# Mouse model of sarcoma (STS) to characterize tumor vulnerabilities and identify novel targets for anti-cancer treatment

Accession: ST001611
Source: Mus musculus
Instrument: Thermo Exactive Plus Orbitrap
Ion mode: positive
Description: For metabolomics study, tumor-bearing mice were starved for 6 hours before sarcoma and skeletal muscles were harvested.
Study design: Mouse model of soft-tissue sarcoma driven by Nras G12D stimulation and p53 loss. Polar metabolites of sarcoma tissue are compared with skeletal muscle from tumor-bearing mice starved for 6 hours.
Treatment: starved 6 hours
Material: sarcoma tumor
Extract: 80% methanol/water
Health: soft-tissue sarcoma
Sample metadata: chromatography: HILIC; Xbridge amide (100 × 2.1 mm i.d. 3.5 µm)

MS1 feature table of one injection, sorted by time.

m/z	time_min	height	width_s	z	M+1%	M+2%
96.957	8.81	2.1e4	20	-	-	-
239.149	8.81	2.1e4	23	-	-	-
116.986	8.84	3.4e5	24	-	-	-
194.033	8.84	2.0e5	9	-	-	-
72.081	8.84	1.9e5	14	-	-	-
160.046	8.84	1.3e5	23	1	12	16
104.992	8.84	7.2e4	24	-	-	-
154.045	8.84	4.3e4	26	-	-	-
89.107	8.84	4.0e4	12	-	-	-
246.170	8.84	3.7e4	32	-	-	-
176.023	8.84	3.7e4	20	-	-	-
180.904	8.84	3.6e4	12	-	-	-
336.129	8.84	3.3e4	6	-	-	-
213.160	8.84	3.1e4	25	-	-	-
371.316	8.84	3.0e4	25	-	-	-
354.285	8.84	2.9e4	24	-	-	-
202.056	8.84	2.7e4	23	-	-	-
392.288	8.84	2.7e4	27	-	-	-
200.023	8.84	2.6e4	25	-	-	-
148.108	8.84	2.5e4	13	-	-	-
144.982	8.84	2.2e4	10	-	-	-
118.091	8.84	2.2e4	21	-	-	-
136.076	8.84	2.2e4	25	-	-	-
134.997	8.86	6.4e4	19	-	-	-
158.922	8.86	4.2e4	6	-	-	-
177.007	8.86	3.4e4	24	-	-	-
222.029	8.89	3.3e5	5	1	7	-
170.033	8.89	2.4e5	8	-	-	-
78.956	8.89	1.8e5	7	-	-	-
196.878	8.89	1.2e5	5	-	-	-
144.928	8.89	1.2e5	6	-	-	-
465.993	8.89	5.0e4	5	-	-	-
247.177	8.89	4.3e4	5	-	-	-
162.900	8.91	2.9e5	6	-	-	-
276.832	8.91	1.8e5	5	-	-	-
370.754	8.91	1.6e5	4	-	-	-
298.993	8.91	1.5e5	7	-	-	-
259.985	8.91	1.4e5	5	-	-	-
306.775	8.91	1.3e5	5	-	-	-
176.894	8.91	1.1e5	6	-	-	-
336.949	8.91	9.0e4	10	-	-	-
279.086	8.91	8.7e4	5	-	-	-
396.791	8.91	7.1e4	5	-	-	-
217.939	8.91	7.1e4	6	-	-	-
296.067	8.91	5.9e4	5	-	-	-
300.947	8.91	5.6e4	6	-	-	-
152.022	8.91	5.4e4	11	-	-	-
179.982	8.91	4.4e4	5	-	-	-
206.067	8.91	2.7e4	25	-	-	-
214.850	8.93	3.8e5	21	-	-	-
250.808	8.93	3.5e5	6	-	-	-
232.842	8.93	3.3e5	5	-	-	-
231.989	8.93	3.1e5	22	-	-	-
316.786	8.93	2.3e5	5	-	-	-
207.989	8.93	1.8e5	5	-	-	-
98.923	8.93	1.7e5	22	-	-	-
314.845	8.93	1.4e5	5	-	-	-
317.042	8.93	1.3e5	5	-	-	-
232.074	8.93	1.0e5	5	-	-	-
252.806	8.93	9.9e4	7	-	-	-
120.966	8.93	7.9e4	8	-	-	-
357.963	8.93	7.6e4	8	-	-	-
112.896	8.93	7.2e4	21	-	-	-
374.904	8.93	5.9e4	5	-	-	-
180.877	8.93	5.0e4	7	-	-	-
140.918	8.93	3.9e4	7	-	-	-
278.952	8.95	4.1e5	21	-	-	-
176.867	8.95	3.5e5	14	-	-	-
356.855	8.95	3.3e5	17	-	-	-
412.765	8.95	3.1e5	7	-	-	-
348.785	8.95	1.9e5	17	-	-	-
176.865	8.95	1.5e5	13	-	-	-
350.896	8.95	1.4e5	6	-	-	-
276.908	8.95	1.3e5	6	-	-	-
358.853	8.95	1.0e5	6	-	-	-
334.919	8.95	1.0e5	21	-	-	-
376.807	8.95	9.6e4	5	-	-	-
82.537	8.95	9.2e4	36	-	-	-
219.947	8.95	7.4e4	6	-	-	-
334.816	8.95	6.3e4	6	-	-	-
336.916	8.95	5.4e4	5	-	-	-
312.828	8.95	5.1e4	5	-	-	-
473.791	8.95	4.8e4	15	-	-	-
388.861	8.97	4.3e5	13	-	-	-
86.909	8.97	4.1e5	6	-	-	-
716.748	8.97	3.7e5	10	1	60	-
474.803	8.97	2.9e5	14	-	-	-
454.833	8.97	2.9e5	15	-	-	-
650.787	8.97	2.5e5	13	-	-	-
408.806	8.97	2.5e5	14	-	-	-
735.717	8.97	2.3e5	3	-	-	-
446.762	8.97	2.3e5	15	-	-	-
490.834	8.97	2.1e5	13	-	-	-
626.749	8.97	2.0e5	14	-	-	-
552.810	8.97	2.0e5	15	-	-	-
589.750	8.97	2.0e5	14	-	-	-
310.829	8.97	1.9e5	15	-	-	-
638.739	8.97	1.9e5	13	-	-	-
748.763	8.97	1.9e5	13	-	-	-
390.859	8.97	1.7e5	14	-	-	-
182.889	8.97	1.6e5	13	-	-	-
834.692	8.97	1.5e5	6	-	-	-
724.726	8.97	1.4e5	13	-	-	-
375.831	8.97	1.4e5	14	-	-	-
470.863	8.97	1.2e5	15	-	-	-
766.238	8.97	1.1e5	8	-	-	-
350.783	8.97	1.1e5	7	-	-	-
506.783	8.97	1.1e5	13	-	-	-
236.905	8.97	1.1e5	12	-	-	-
654.743	8.97	1.1e5	12	-	-	-
588.860	8.97	1.0e5	6	-	-	-
554.808	8.97	1.0e5	7	-	-	-
848.697	8.97	1.0e5	5	-	-	-
378.927	8.97	1.0e5	16	-	-	-
730.798	8.97	9.4e4	8	-	-	-
74.084	8.97	9.2e4	6	-	-	-
884.679	8.97	9.2e4	10	-	-	-
756.684	8.97	8.7e4	6	-	-	-
848.737	8.97	8.5e4	10	-	-	-
788.697	8.97	7.8e4	5	-	-	-
184.886	8.97	7.8e4	8	-	-	-
377.931	8.97	7.6e4	8	-	-	-
616.807	8.97	7.2e4	8	-	-	-
193.910	8.97	7.0e4	7	-	-	-
282.863	8.97	6.6e4	8	-	-	-
583.280	8.97	6.5e4	17	-	-	-
74.306	8.97	6.4e4	3	-	-	-
686.835	8.97	5.7e4	13	-	-	-
360.813	8.97	3.7e4	15	-	-	-
768.734	8.98	3.6e5	9	1	10	-
826.777	8.98	2.9e5	9	-	-	-
708.828	8.98	2.8e5	10	-	-	-
715.748	8.98	2.8e5	9	-	-	-
806.673	8.98	2.7e5	13	-	-	-
416.855	8.98	2.6e5	13	-	-	-
572.780	8.98	2.6e5	13	-	-	-
83.222	8.98	2.3e5	13	-	-	-
865.716	8.98	2.3e5	9	-	-	-
736.715	8.98	2.0e5	12	-	-	-
588.811	8.98	1.8e5	13	-	-	-
710.788	8.98	1.7e5	10	-	-	-
806.805	8.98	1.5e5	8	-	-	-
846.740	8.98	1.4e5	12	-	-	-
784.705	8.98	1.3e5	7	-	-	-
236.903	8.98	1.3e5	13	-	-	-
662.791	8.98	1.3e5	8	-	-	-
418.854	8.98	1.1e5	13	-	-	-
619.272	8.98	1.1e5	7	-	-	-
750.761	8.98	1.1e5	10	-	-	-
380.840	8.98	9.9e4	6	-	-	-
738.713	8.98	9.3e4	10	-	-	-
604.760	8.98	9.2e4	12	-	-	-
534.825	8.98	8.9e4	13	-	-	-
808.765	8.98	8.6e4	6	-	-	-
717.250	8.98	8.5e4	9	-	-	-
539.763	8.98	8.4e4	15	-	-	-
589.254	8.98	8.1e4	7	-	-	-
854.660	8.98	7.6e4	13	-	-	-
83.722	8.98	7.6e4	10	-	-	-
84.970	8.98	6.3e4	10	-	-	-
80.755	8.98	3.9e4	6	-	-	-
429.241	8.98	3.8e4	25	-	-	-
121.916	8.98	3.8e4	8	-	-	-
816.227	8.98	3.5e4	7	-	-	-
77.927	9.00	1.8e5	15	-	-	-
646.792	9.00	1.6e5	7	-	-	-
647.792	9.00	1.6e5	9	-	-	-
745.770	9.00	1.3e5	9	1	63	-
794.758	9.00	1.2e5	6	-	-	-
795.757	9.00	1.2e5	6	-	-	-
710.826	9.00	1.2e5	10	-	-	-
833.694	9.00	1.1e5	12	-	-	-
843.746	9.00	9.5e4	6	-	-	-
614.849	9.00	8.2e4	6	-	-	-
618.273	9.00	7.8e4	6	-	-	-
718.250	9.00	7.8e4	7	-	-	-
219.893	9.00	3.7e4	8	-	-	-
320.877	9.02	4.8e5	13	-	-	-
618.772	9.02	3.9e5	12	1	48	19
866.713	9.02	3.5e5	9	-	-	-
696.780	9.02	3.4e5	9	1	61	20
614.809	9.02	3.4e5	9	-	-	-
684.787	9.02	3.2e5	12	1	20	57
516.831	9.02	2.9e5	10	-	-	-
814.726	9.02	2.7e5	9	1	66	-
785.704	9.02	2.1e5	10	-	-	-
695.782	9.02	2.0e5	8	2	46	-
629.806	9.02	1.9e5	13	-	-	-
564.815	9.02	1.6e5	8	-	-	-
136.951	9.02	1.6e5	14	-	-	-
597.805	9.02	1.5e5	8	-	-	-
136.957	9.02	1.5e5	10	-	-	-
487.841	9.02	1.5e5	13	-	-	-
334.914	9.02	1.3e5	10	-	-	-
712.786	9.02	1.2e5	9	-	-	-
378.843	9.02	1.2e5	12	-	-	-
668.262	9.02	1.2e5	10	-	-	-
234.898	9.02	1.2e5	12	-	-	-
648.792	9.02	1.2e5	6	-	-	-
590.751	9.02	1.2e5	10	-	-	-
